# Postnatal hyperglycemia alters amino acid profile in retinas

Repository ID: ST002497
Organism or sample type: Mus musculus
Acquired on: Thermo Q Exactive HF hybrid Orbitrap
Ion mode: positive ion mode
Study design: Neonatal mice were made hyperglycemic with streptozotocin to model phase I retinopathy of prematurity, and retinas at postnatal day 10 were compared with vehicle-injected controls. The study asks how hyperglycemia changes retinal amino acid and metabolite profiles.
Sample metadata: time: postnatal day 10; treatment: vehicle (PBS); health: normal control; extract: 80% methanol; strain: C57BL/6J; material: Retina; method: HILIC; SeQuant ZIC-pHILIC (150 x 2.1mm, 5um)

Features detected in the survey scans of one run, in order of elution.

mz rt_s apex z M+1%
192.101 181 8.9e4 - -
89.072 181 7.5e4 - -
200.085 181 6.9e4 - -
520.332 181 5.9e4 - -
165.010 181 5.8e4 - -
468.308 181 5.0e4 - -
257.106 181 5.0e4 - -
396.310 181 4.7e4 - -
494.324 181 4.6e4 - -
198.185 181 4.2e4 - -
272.149 181 3.6e4 - -
179.106 181 3.5e4 - -
177.127 181 3.4e4 - -
255.974 181 3.3e4 - -
183.101 183 1.1e5 - -
218.138 183 8.2e4 - -
256.091 183 7.5e4 - -
295.057 183 6.0e4 - -
236.095 183 5.8e4 - -
169.122 183 5.3e4 - -
158.074 183 5.2e4 - -
155.106 183 4.8e4 - -
253.046 183 4.7e4 - -
145.133 183 4.1e4 - -
187.133 183 2.9e4 - -
254.094 184 2.1e5 - -
432.280 184 1.7e5 - -
237.124 184 7.4e4 - -
222.814 184 4.4e4 - -
229.143 184 4.4e4 - -
211.133 184 4.0e4 - -
176.070 184 3.6e4 - -
149.117 184 3.5e4 - -
123.117 184 3.4e4 - -
83.075 184 3.4e4 - -
227.139 184 3.0e4 - -
267.112 184 3.0e4 - -
151.112 184 2.9e4 - -
340.232 185 1.2e5 - -
180.102 185 8.9e4 - -
217.118 185 7.8e4 - -
323.206 185 5.6e4 - -
195.113 185 3.8e4 - -
230.186 185 3.0e4 - -
194.081 185 2.1e4 - -
388.253 187 2.6e5 1 17
173.111 187 2.3e5 - -
342.263 187 1.1e5 - -
211.123 187 6.9e4 - -
343.295 187 6.2e4 - -
228.105 187 5.7e4 - -
115.087 187 5.5e4 - -
207.113 187 4.6e4 - -
247.164 187 4.5e4 - -
266.172 187 4.1e4 - -
142.123 187 3.9e4 - -
102.092 187 3.8e4 - -
240.159 187 3.4e4 - -
158.096 187 3.3e4 - -
157.097 187 3.3e4 - -
246.127 187 2.9e4 - -
508.251 187 2.8e4 - -
260.142 187 2.5e4 - -
366.263 187 2.5e4 - -
179.118 187 2.3e4 - -
210.170 188 1.7e5 - -
136.087 188 1.5e5 - -
99.092 188 1.2e5 - -
182.081 188 8.9e4 - -
211.144 188 8.2e4 - -
279.170 188 7.4e4 - -
154.097 188 7.4e4 - -
243.170 188 5.1e4 - -
288.144 188 4.9e4 - -
177.055 188 4.9e4 - -
227.127 188 4.2e4 - -
117.091 188 3.9e4 - -
229.118 188 3.9e4 - -
371.254 188 3.8e4 - -
209.117 188 3.5e4 - -
186.095 188 3.4e4 - -
218.132 188 3.2e4 - -
256.201 188 2.8e4 - -
165.102 188 2.1e4 - -
164.074 189 1.4e5 - -
131.118 189 1.1e5 - -
190.089 189 1.1e5 - -
256.096 189 6.2e4 - -
187.053 189 5.2e4 - -
229.086 189 5.0e4 - -
196.118 189 3.3e4 - -
170.088 189 2.3e4 - -
179.064 191 1.6e5 - -
142.098 191 1.4e5 - -
187.107 191 1.2e5 - -
184.108 191 9.9e4 - -
128.107 191 9.5e4 - -
327.201 191 8.9e4 - -
145.043 191 8.3e4 - -
247.154 191 5.5e4 - -
